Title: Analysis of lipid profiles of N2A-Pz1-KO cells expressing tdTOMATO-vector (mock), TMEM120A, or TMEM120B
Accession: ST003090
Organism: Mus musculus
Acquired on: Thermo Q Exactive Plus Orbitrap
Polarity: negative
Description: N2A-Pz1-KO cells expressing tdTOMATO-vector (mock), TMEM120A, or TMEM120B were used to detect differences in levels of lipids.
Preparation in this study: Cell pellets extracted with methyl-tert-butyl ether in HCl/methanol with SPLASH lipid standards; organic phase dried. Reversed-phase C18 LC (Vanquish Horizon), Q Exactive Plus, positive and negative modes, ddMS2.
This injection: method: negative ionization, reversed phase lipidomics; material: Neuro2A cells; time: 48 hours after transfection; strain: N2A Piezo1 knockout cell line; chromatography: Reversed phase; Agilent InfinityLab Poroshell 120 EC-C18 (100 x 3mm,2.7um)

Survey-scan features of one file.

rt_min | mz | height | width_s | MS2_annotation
14.77 | 902.6884 | 6.0e6 | 14 | PC 40:1, C48H94NO8P [M+CH3COO]-
14.77 | 715.6104 | 2.2e6 | 14 |
14.77 | 683.5960 | 1.9e6 | 11 |
14.77 | 800.6197 | 1.3e6 | 14 | PE 40:1, C45H88NO8P [M-H]-
14.79 | 706.6367 | 1.4e7 | 12 | C44H84NO5-
14.79 | 928.7035 | 3.2e6 | 14 | PC 42:2, C50H96NO8P [M+CH3COO]-
14.79 | 682.5925 | 1.5e6 | 11 |
14.79 | 768.6539 | 7.3e5 | 11 |
14.81 | 709.6111 | 2.6e6 | 11 |
14.81 | 423.4207 | 2.5e6 | 10 |
14.82 | 655.5519 | 3.8e6 | 12 |
14.82 | 705.5691 | 3.5e6 | 11 |
14.82 | 449.4364 | 2.0e6 | 11 |
14.82 | 850.6368 | 1.4e6 | 13 | PE 44:4, C49H90NO8P [M-H]-
14.84 | 527.4467 | 3.1e6 | 12 |
14.85 | 681.5692 | 7.9e6 | 11 |
14.85 | 1400.9650 | 1.2e6 | 17 |
14.85 | 657.5232 | 6.1e5 | 11 |
14.89 | 694.6370 | 1.5e6 | 13 | C43H84NO5-
14.89 | 287.9943 | 8.6e5 | 323 |
14.89 | 683.5757 | 8.5e5 | 10 |
14.91 | 1055.6350 | 6.8e6 | 11 |
14.91 | 1071.6322 | 1.7e6 | 11 |
14.91 | 955.6435 | 1.7e6 | 11 |
14.91 | 862.6944 | 1.6e6 | 14 | C46H94NO7P [M+CH3COO]-
14.91 | 1399.9615 | 1.6e6 | 18 |
14.91 | 1058.6095 | 1.5e6 | 10 |
14.91 | 786.6406 | 1.4e6 | 13 | C45H90NO7P [M-H]-
14.91 | 1155.6285 | 8.8e5 | 10 |
14.91 | 521.5300 | 7.1e5 | 13 |
14.92 | 707.5845 | 3.8e6 | 11 |
14.92 | 594.5830 | 1.8e6 | 11 |
14.92 | 888.7094 | 1.8e6 | 14 | C48H96NO7P [M+CH3COO]-
14.92 | 1425.9840 | 1.4e6 | 17 |
14.92 | 535.5456 | 1.3e6 | 13 |
14.94 | 609.5947 | 9.5e5 | 13 |
14.96 | 623.6099 | 6.2e7 | 12 |
14.96 | 626.5841 | 2.8e6 | 12 |
14.96 | 599.5651 | 1.1e6 | 11 |
14.98 | 904.7042 | 2.4e6 | 14 | PC 40:0, C48H96NO8P [M+CH3COO]-
14.98 | 685.6267 | 1.7e6 | 12 |
14.98 | 1401.9723 | 8.5e5 | 22 |
15.01 | 828.6504 | 1.2e6 | 13 |
15.02 | 708.6523 | 1.5e7 | 11 | C44H86NO5-
15.02 | 684.6083 | 1.7e6 | 11 |
15.02 | 1427.9985 | 1.6e6 | 17 |
15.02 | 770.6696 | 8.1e5 | 11 |
15.02 | 713.4950 | 6.8e5 | 15 |
15.03 | 930.7191 | 6.5e6 | 14 | PC 42:1, C50H98NO8P [M+CH3COO]-
15.05 | 711.6267 | 2.7e6 | 11 |
15.08 | 683.5849 | 1.8e6 | 11 |
15.08 | 956.7370 | 1.4e6 | 15 | PC 44:2, C52H100NO8P [M+CH3COO]-
15.09 | 709.6002 | 2.1e6 | 11 |
15.09 | 1454.0134 | 8.0e5 | 18 |
15.09 | 1430.0092 | 7.3e5 | 21 |
15.10 | 477.4676 | 4.5e6 | 10 |
15.10 | 451.4520 | 8.9e5 | 11 |
15.19 | 890.7255 | 6.9e5 | 16 |
15.20 | 577.5931 | 1.0e6 | 14 |
15.26 | 795.6322 | 1.9e6 | 11 |
15.26 | 959.7562 | 1.3e6 | 16 |
15.26 | 735.6119 | 1.3e6 | 18 |
15.27 | 933.7387 | 7.7e5 | 15 |
15.27 | 984.7680 | 6.6e5 | 17 | PC 46:2, C54H104NO8P [M+CH3COO]-
15.30 | 958.7528 | 2.3e6 | 16 | PC 44:1, C52H102NO8P [M+CH3COO]-
15.32 | 711.6156 | 1.3e6 | 10 |
15.33 | 737.6311 | 1.9e6 | 11 |
15.39 | 505.4989 | 5.2e6 | 10 |
15.41 | 763.6486 | 7.5e5 | 11 |
15.47 | 619.6404 | 6.8e5 | 15 |
15.53 | 986.7837 | 9.5e5 | 17 | PC 46:1, C54H106NO8P [M+CH3COO]-
15.57 | 739.6468 | 2.4e6 | 11 |
15.61 | 765.6642 | 1.9e6 | 12 |
15.65 | 533.5300 | 1.1e6 | 12 |
15.78 | 1014.8142 | 7.0e5 | 18 |
15.82 | 767.6799 | 1.3e6 | 11 |
15.87 | 793.6951 | 8.1e5 | 11 |
16.27 | 965.8070 | 8.1e5 | 13 |
16.41 | 849.7592 | 7.4e5 | 11 |
16.60 | 993.8377 | 6.4e5 | 15 |
16.73 | 203.0327 | 3.2e6 | 88 |
16.92 | 223.0202 | 6.3e5 | 75 |
17.45 | 206.0071 | 1.7e6 | 66 |
17.51 | 206.0071 | 2.0e6 | 8 |
17.51 | 265.0483 | 1.7e6 | 329 |
17.51 | 305.0231 | 8.0e5 | 63 |
17.51 | 343.0877 | 7.1e5 | 413 |
18.34 | 206.0071 | 1.2e6 | 4 |
18.43 | 265.1479 | 1.1e6 | 132 |
19.18 | 337.2361 | 8.3e5 | 380 |
19.34 | 287.9943 | 6.6e5 | 184 |
19.72 | 305.0231 | 1.1e6 | 134 |
20.27 | 206.0071 | 1.4e6 | 114 |
20.27 | 365.2674 | 7.2e5 | 378 |
20.86 | 203.0327 | 4.4e6 | 317 |
20.86 | 265.1479 | 9.5e5 | 42 |
21.05 | 206.0071 | 1.3e6 | 60 |
21.53 | 206.0071 | 1.4e6 | 17 |
21.65 | 206.0071 | 1.3e6 | 38 |
21.66 | 265.1479 | 8.9e5 | 38 |
